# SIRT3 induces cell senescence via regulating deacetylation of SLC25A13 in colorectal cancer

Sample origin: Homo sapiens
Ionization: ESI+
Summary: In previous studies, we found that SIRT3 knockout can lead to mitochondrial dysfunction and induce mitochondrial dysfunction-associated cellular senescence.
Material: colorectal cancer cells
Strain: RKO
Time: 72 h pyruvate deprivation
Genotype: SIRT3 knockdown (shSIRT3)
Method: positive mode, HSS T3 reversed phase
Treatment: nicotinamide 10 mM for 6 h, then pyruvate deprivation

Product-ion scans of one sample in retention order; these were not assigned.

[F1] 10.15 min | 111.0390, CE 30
55.055/1 68.050/1 69.070/4 78.999/5 79.997/1
83.049/1 87.004/3 88.004/100 89.002/24 95.012/2
97.010/93 98.007/24 104.017/1 106.015/9 107.012/2

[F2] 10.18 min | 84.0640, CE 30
53.003/18 56.050/100 57.034/3 67.055/4

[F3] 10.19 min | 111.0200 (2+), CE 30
78.999/4 87.004/3 87.506/4 88.004/100 88.503/2
88.506/3 89.002/27 97.010/96 97.512/5 98.007/26
99.512/20 100.510/6 106.015/10 107.013/3 108.517/7
115.964/27 116.972/9 117.959/8 118.967/2 133.974/15
135.970/4 138.980/3

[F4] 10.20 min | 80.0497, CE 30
53.003/61 53.039/17 53.998/12 54.034/12 62.990/1
65.039/1 66.047/2 67.990/3 80.050/100

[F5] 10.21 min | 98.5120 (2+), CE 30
53.039/4 55.018/2 55.055/13 56.965/1 57.034/5
57.935/2 69.034/1 70.066/8 71.050/4 71.061/1
79.055/23 81.070/100 83.013/2 87.004/4 88.004/2
97.010/3 100.039/1 100.076/5 113.964/2 116.994/3

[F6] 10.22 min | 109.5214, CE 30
67.055/4 72.938/1 74.998/2 77.999/8 81.070/1
82.065/2 86.007/3 87.004/100 88.004/17 95.012/1
96.009/16 97.010/16 98.013/2 99.014/1 106.015/2

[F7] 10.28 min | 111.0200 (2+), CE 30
69.070/3 78.999/5 87.506/3 88.004/100 88.503/3
88.506/3 89.002/28 97.010/99 97.511/4 98.007/26
99.512/18 100.510/5 106.015/10 107.013/3 108.518/7
115.964/23 116.972/7 117.959/6 118.967/3 133.974/13
135.970/5 138.980/3

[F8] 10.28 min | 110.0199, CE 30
69.070/4 74.998/1 77.999/7 78.999/3 87.004/100
88.004/96 96.009/18 97.010/87 98.014/1 106.015/9

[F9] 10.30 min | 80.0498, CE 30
52.019/1 53.003/69 53.039/19 53.998/9 54.006/2
54.034/10 62.991/1 65.039/2 66.047/4 67.990/1
78.009/1 80.050/100

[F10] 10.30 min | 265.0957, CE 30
69.070/1 122.071/1 146.059/1 237.102/1 265.096/100

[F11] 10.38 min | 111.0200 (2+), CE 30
69.070/2 76.497/2 78.999/6 87.004/2 88.004/100
88.503/2 88.506/3 89.002/24 97.010/96 97.512/3
98.007/25 99.512/20 100.510/6 106.015/8 107.013/2
108.517/6 115.964/24 116.972/7 117.959/7 133.974/13
135.970/4 138.979/4

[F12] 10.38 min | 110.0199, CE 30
69.070/3 72.938/2 77.999/8 78.999/5 82.065/1
87.004/100 88.004/100 96.009/20 97.010/95 106.015/8
